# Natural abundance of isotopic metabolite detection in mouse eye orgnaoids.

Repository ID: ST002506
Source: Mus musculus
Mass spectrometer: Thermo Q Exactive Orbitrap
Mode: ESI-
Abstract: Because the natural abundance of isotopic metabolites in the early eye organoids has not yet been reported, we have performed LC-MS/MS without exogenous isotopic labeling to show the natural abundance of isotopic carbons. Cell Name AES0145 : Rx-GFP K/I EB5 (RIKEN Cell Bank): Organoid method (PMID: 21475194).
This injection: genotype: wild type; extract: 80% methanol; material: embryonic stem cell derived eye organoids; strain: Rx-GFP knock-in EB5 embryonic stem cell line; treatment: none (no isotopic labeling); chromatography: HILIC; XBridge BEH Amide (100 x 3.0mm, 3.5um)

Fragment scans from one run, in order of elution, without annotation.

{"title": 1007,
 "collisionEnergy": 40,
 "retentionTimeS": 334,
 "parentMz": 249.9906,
 "ms2": [[80.9170, 999], [150.0561, 129], [166.0511, 26], [168.0667, 75]]}

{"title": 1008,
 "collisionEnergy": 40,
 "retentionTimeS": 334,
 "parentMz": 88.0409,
 "ms2": [[50.0352, 5], [63.0399, 7], [71.0136, 15], [80.9555, 6], [88.0408, 999]]}

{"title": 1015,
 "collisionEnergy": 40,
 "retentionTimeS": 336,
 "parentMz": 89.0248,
 "ms2": [[61.5606, 16], [64.4252, 16], [71.0139, 22], [87.0089, 27], [89.0249, 999]]}

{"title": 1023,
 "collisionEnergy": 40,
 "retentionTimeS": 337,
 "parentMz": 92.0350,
 "ms2": [[51.3196, 56], [58.2273, 52], [61.3952, 50], [62.0590, 58], [74.7274, 51], [74.8364, 59], [79.2535, 70], [92.0351, 999]]}

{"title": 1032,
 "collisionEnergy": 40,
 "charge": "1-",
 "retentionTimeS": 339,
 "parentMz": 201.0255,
 "ms2": [[59.0137, 999], [157.0357, 109], [201.0256, 36]]}

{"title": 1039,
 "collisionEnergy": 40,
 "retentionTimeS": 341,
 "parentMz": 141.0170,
 "ms2": [[59.0136, 999]]}

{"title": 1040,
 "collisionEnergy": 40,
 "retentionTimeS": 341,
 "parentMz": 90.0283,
 "ms2": [[59.3368, 12], [72.0172, 20], [90.0283, 999]]}

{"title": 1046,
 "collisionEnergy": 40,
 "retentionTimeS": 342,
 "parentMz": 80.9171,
 "ms2": [[80.9171, 999]]}

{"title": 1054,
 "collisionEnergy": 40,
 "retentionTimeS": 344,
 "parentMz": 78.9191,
 "ms2": [[78.9191, 999]]}

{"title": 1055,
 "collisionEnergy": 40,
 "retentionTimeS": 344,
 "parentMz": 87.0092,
 "ms2": [[51.5356, 85], [53.6818, 85], [65.5090, 92], [66.9076, 92], [67.6924, 110], [81.6199, 106], [87.0092, 999]]}

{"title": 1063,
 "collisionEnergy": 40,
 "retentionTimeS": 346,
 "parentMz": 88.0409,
 "ms2": [[71.0138, 13], [74.9694, 9], [88.0408, 999]]}

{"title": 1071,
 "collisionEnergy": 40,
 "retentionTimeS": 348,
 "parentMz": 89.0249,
 "ms2": [[56.0419, 23], [65.7242, 23], [73.5099, 26], [80.9078, 27], [89.0249, 999]]}

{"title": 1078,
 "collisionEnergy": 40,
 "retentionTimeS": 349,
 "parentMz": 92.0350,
 "ms2": [[54.1818, 16], [77.7403, 18], [92.0351, 999]]}

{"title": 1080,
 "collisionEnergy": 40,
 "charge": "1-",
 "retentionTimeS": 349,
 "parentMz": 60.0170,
 "ms2": [[60.0171, 999]]}

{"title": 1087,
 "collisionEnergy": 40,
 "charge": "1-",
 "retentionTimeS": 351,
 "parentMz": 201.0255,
 "ms2": [[59.0137, 999], [157.0358, 86], [201.0257, 27]]}

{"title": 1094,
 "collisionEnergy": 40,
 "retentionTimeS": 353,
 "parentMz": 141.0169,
 "ms2": [[59.0137, 999]]}

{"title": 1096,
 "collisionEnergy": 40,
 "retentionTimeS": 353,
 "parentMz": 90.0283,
 "ms2": [[58.7662, 19], [60.1440, 17], [90.0283, 999]]}

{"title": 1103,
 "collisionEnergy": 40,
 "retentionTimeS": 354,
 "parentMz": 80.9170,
 "ms2": [[80.9171, 999]]}

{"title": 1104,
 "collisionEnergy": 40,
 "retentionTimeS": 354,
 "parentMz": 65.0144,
 "ms2": [[64.0066, 37], [65.0145, 999]]}

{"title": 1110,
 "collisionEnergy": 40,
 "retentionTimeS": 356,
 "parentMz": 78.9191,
 "ms2": [[78.9191, 999]]}

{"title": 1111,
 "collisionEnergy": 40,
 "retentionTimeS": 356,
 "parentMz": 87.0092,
 "ms2": [[51.4111, 63], [64.5227, 65], [75.2653, 79], [87.0092, 999]]}

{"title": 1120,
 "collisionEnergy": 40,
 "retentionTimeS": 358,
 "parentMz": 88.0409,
 "ms2": [[69.7980, 14], [72.0759, 14], [83.3596, 16], [88.0408, 999]]}

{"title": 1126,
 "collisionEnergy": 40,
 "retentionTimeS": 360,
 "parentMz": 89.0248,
 "ms2": [[63.3863, 11], [69.1725, 11], [71.0138, 23], [85.4563, 12], [89.0249, 999]]}

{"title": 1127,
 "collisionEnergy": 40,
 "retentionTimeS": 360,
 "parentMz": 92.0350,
 "ms2": [[65.0144, 19], [74.0239, 26], [78.9375, 8], [90.0189, 12], [92.0351, 999]]}

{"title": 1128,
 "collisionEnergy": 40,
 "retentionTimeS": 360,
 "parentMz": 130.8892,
 "ms2": [[61.8915, 10], [85.0662, 47], [130.8893, 999]]}

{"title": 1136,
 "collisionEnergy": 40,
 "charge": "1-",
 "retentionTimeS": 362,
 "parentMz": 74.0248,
 "ms2": [[53.9653, 44], [57.9933, 67], [65.8188, 49], [74.0248, 999]]}

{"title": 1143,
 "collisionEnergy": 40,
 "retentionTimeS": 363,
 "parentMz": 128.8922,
 "ms2": [[54.9958, 13], [60.0372, 13], [128.8922, 999]]}

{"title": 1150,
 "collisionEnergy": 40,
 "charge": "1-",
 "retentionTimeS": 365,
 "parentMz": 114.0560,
 "ms2": [[68.0505, 12], [114.0560, 999]]}

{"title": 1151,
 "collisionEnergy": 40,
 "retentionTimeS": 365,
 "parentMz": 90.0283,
 "ms2": [[66.1451, 29], [68.2051, 27], [69.3898, 32], [90.0283, 999]]}

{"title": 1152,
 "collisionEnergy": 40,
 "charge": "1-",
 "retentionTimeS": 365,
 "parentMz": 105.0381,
 "ms2": [[58.0288, 65], [61.0205, 502], [64.9910, 42], [76.0397, 999], [77.0938, 40], [105.0382, 403]]}

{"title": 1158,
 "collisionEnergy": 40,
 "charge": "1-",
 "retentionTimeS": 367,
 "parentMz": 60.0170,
 "ms2": [[60.0171, 999]]}

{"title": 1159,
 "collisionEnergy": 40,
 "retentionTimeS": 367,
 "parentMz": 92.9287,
 "ms2": [[77.7672, 51], [79.5443, 46], [83.5591, 48], [89.6292, 46], [92.9288, 999]]}

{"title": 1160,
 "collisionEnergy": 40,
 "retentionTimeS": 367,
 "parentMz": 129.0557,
 "ms2": [[73.0108, 113], [99.0472, 106], [129.0560, 999]]}

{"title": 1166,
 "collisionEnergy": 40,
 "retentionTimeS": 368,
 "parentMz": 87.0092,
 "ms2": [[57.9509, 131], [57.9685, 171], [87.0091, 999]]}

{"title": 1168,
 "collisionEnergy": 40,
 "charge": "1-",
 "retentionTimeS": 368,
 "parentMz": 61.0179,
 "ms2": [[61.0179, 999], [61.0205, 202]]}

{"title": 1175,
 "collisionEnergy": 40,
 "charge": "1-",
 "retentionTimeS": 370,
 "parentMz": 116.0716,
 "ms2": [[116.0250, 8], [116.0506, 12], [116.0717, 999]]}

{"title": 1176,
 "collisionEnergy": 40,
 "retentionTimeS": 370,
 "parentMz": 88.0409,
 "ms2": [[60.0302, 20], [61.8516, 28], [70.7415, 24], [85.9543, 22], [88.0409, 999]]}

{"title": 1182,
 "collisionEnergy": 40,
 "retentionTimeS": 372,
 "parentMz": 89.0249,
 "ms2": [[64.3607, 39], [67.0011, 31], [71.3092, 34], [89.0248, 999]]}

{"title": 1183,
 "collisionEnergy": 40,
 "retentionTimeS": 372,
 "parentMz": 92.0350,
 "ms2": [[54.3634, 13], [59.9371, 14], [74.0239, 23], [74.6713, 14], [78.4443, 12], [81.6095, 15], [92.0351, 999]]}

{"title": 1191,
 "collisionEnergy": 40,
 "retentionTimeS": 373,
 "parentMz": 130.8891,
 "ms2": [[73.0478, 8], [85.0662, 52], [92.9657, 9], [113.0615, 8], [130.8893, 999]]}

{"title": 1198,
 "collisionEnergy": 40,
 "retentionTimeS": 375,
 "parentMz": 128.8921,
 "ms2": [[85.0662, 15], [86.0845, 12], [110.9759, 11], [128.8922, 999]]}

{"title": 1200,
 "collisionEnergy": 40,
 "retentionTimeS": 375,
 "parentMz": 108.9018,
 "ms2": [[64.0800, 66], [81.0460, 85], [108.9019, 999]]}

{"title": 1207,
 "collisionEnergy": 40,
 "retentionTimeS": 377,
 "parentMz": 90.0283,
 "ms2": [[56.1503, 18], [72.0174, 20], [79.8425, 19], [90.0283, 999]]}

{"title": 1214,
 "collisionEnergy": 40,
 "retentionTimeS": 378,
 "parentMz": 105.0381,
 "ms2": [[58.0289, 34], [61.0204, 421], [69.0671, 20], [76.0397, 999], [105.0381, 416]]}

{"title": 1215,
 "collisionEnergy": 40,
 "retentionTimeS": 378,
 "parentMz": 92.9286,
 "ms2": [[54.0769, 24], [67.0679, 27], [92.9287, 999]]}

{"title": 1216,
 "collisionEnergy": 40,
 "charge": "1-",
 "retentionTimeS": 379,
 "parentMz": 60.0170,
 "ms2": [[60.0171, 999]]}

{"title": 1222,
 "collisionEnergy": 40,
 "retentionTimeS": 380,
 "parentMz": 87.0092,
 "ms2": [[54.2377, 97], [54.6326, 89], [66.0110, 91], [73.2507, 87], [87.0092, 999]]}

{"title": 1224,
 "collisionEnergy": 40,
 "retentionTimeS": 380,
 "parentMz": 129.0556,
 "ms2": [[85.0664, 118], [129.0558, 999]]}

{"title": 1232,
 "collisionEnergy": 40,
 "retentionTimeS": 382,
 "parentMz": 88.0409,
 "ms2": [[50.9436, 12], [51.1209, 13], [51.8043, 11], [52.0164, 13], [52.6363, 12], [60.5662, 14], [74.8311, 17], [85.7596, 14], [88.0408, 999]]}

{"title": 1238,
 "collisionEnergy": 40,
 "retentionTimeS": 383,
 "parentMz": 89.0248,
 "ms2": [[53.1468, 25], [65.9227, 21], [89.0248, 999]]}

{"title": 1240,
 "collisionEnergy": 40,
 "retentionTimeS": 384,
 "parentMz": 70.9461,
 "ms2": [[52.9042, 603], [53.4165, 560], [55.0306, 692], [62.5113, 739], [62.6773, 585], [63.7153, 630], [65.8923, 580], [66.2268, 624], [66.2641, 624], [70.9461, 999]]}

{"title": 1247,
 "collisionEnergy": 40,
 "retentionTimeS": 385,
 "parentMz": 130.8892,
 "ms2": [[59.0137, 16], [69.9371, 8], [85.0663, 43], [130.8893, 999]]}

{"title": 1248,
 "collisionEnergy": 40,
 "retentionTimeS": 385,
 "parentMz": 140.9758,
 "ms2": [[59.0137, 999], [70.9461, 408], [87.9732, 41]]}

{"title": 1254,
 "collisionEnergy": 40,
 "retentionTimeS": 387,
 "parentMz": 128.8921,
 "ms2": [[63.7312, 12], [84.7852, 16], [106.3069, 16], [109.3400, 12], [121.7891, 14], [124.2896, 13], [128.8922, 999]]}

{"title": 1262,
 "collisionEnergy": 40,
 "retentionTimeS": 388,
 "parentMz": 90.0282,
 "ms2": [[51.1264, 21], [71.4123, 24], [76.8512, 24], [78.1613, 32], [83.1270, 21], [88.0128, 24], [90.0283, 999]]}

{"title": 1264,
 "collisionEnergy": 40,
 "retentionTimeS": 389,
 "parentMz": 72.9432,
 "ms2": [[61.4245, 506], [72.9433, 999]]}

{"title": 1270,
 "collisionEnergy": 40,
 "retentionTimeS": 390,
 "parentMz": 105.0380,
 "ms2": [[58.0288, 46], [61.0204, 421], [70.0944, 25], [76.0397, 999], [82.9256, 25], [89.9212, 25], [105.0381, 370]]}

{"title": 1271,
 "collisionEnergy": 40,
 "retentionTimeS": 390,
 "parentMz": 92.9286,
 "ms2": [[83.3235, 34], [86.2174, 29], [92.9287, 999]]}

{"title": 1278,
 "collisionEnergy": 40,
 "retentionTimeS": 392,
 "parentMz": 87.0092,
 "ms2": [[54.2224, 62], [60.1669, 73], [64.2731, 67], [65.8608, 72], [67.5916, 67], [72.6103, 83], [73.6994, 84], [87.0092, 999]]}

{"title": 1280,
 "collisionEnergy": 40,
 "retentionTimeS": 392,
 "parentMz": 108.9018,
 "ms2": [[67.0299, 66], [108.9018, 999]]}

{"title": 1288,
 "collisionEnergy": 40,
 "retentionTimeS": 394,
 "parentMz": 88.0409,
 "ms2": [[52.4799, 15], [61.0209, 15], [71.0139, 18], [81.4815, 16], [88.0408, 999]]}

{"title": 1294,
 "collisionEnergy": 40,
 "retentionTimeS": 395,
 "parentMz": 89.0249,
 "ms2": [[50.1917, 23], [72.2694, 34], [79.7675, 28], [89.0249, 999]]}

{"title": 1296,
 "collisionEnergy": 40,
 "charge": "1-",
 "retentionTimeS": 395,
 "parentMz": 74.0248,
 "ms2": [[57.9933, 53], [74.0249, 999]]}

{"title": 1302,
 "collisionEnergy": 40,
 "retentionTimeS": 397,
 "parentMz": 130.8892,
 "ms2": [[59.0139, 13], [73.8934, 10], [85.0662, 84], [87.0457, 12], [130.8892, 999]]}

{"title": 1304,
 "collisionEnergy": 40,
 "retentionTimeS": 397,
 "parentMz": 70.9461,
 "ms2": [[56.9764, 387], [66.9795, 445], [70.9462, 999]]}

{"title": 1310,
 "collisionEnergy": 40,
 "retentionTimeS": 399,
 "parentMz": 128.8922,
 "ms2": [[58.9593, 13], [96.0592, 15], [128.8922, 999]]}

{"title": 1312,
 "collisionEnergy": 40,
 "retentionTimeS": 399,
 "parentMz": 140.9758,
 "ms2": [[59.0137, 689], [70.9461, 999], [87.9733, 96]]}

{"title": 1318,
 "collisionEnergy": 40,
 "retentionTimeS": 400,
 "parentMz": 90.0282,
 "ms2": [[59.7694, 15], [65.7445, 17], [72.0170, 26], [90.0284, 999]]}

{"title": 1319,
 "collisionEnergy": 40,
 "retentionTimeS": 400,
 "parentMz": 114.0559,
 "ms2": [[68.0507, 11], [114.0560, 999]]}

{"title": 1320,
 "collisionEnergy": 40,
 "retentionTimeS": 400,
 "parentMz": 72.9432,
 "ms2": [[50.1967, 533], [51.2222, 548], [51.8822, 528], [61.2731, 641], [72.9431, 999]]}

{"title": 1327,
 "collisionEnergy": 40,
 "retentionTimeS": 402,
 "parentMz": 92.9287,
 "ms2": [[74.7421, 27], [83.4875, 23], [89.5195, 29], [91.0098, 26], [92.9287, 999]]}

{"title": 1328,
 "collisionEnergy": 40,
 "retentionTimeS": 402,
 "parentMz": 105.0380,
 "ms2": [[58.0287, 24], [61.0204, 449], [76.0397, 999], [105.0381, 405]]}

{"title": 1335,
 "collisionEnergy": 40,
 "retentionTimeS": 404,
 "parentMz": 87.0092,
 "ms2": [[62.6743, 83], [87.0092, 999]]}

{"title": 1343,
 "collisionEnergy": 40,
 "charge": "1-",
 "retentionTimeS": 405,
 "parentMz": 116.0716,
 "ms2": [[65.0099, 8], [116.0716, 999]]}

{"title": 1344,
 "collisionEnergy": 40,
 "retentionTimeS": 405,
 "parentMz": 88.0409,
 "ms2": [[57.9848, 13], [71.0137, 26], [88.0408, 999]]}

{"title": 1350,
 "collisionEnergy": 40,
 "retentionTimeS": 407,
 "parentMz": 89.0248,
 "ms2": [[71.0140, 30], [71.6335, 18], [89.0249, 999]]}

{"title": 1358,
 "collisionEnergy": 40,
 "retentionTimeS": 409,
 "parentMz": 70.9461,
 "ms2": [[50.9435, 434], [56.8295, 431], [59.5166, 443], [63.7115, 468], [70.9461, 999]]}

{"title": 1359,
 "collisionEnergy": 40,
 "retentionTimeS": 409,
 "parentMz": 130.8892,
 "ms2": [[59.0137, 29], [85.0661, 110], [87.0456, 15], [130.8893, 999]]}

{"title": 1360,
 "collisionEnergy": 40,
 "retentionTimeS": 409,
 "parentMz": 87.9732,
 "ms2": [[63.5166, 680], [74.6616, 746], [75.7349, 710], [81.1377, 999]]}

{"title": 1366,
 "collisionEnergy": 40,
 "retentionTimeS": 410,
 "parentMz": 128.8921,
 "ms2": [[116.0289, 16], [128.8922, 999]]}

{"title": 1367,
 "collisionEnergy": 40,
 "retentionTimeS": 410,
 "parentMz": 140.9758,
 "ms2": [[51.0679, 29], [59.0137, 357], [70.9461, 999], [74.0722, 31], [83.0507, 36], [87.9730, 121], [88.0189, 33]]}

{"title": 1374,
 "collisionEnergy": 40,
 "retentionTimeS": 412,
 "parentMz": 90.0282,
 "ms2": [[62.9249, 17], [70.0414, 15], [72.0170, 21], [85.8763, 15], [88.0123, 19], [90.0283, 999]]}

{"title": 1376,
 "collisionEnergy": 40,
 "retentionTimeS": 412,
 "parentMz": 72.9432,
 "ms2": [[58.7318, 505], [61.1735, 463], [72.9430, 999]]}

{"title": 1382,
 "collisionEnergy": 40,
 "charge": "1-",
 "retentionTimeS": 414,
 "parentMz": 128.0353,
 "ms2": [[128.0353, 999], [128.0719, 18]]}

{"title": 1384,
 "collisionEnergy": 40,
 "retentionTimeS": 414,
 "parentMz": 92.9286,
 "ms2": [[51.6502, 28], [55.0313, 23], [58.1482, 29], [72.4526, 31], [92.9287, 999]]}

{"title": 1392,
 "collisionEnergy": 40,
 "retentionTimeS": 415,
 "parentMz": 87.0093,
 "ms2": [[53.2501, 86], [59.8441, 85], [60.1495, 83], [62.3694, 94], [65.8550, 91], [71.3173, 85], [87.0092, 999]]}

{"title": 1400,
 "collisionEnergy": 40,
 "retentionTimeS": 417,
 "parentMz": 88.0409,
 "ms2": [[51.5615, 18], [52.8163, 18], [59.2126, 21], [68.6447, 24], [71.0139, 28], [88.0409, 999]]}

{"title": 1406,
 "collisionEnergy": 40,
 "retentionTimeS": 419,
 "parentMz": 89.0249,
 "ms2": [[55.2621, 19], [56.6342, 18], [74.0315, 22], [89.0250, 999]]}

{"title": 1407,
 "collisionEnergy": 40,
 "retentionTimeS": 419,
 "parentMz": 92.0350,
 "ms2": [[56.9093, 16], [61.0211, 19], [78.0262, 20], [92.0351, 999]]}

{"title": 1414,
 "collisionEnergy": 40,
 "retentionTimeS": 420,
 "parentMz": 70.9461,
 "ms2": [[50.0307, 220], [66.2497, 237], [70.9462, 999]]}

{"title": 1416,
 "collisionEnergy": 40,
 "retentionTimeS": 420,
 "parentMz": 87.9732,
 "ms2": [[70.9462, 999], [83.6222, 919]]}
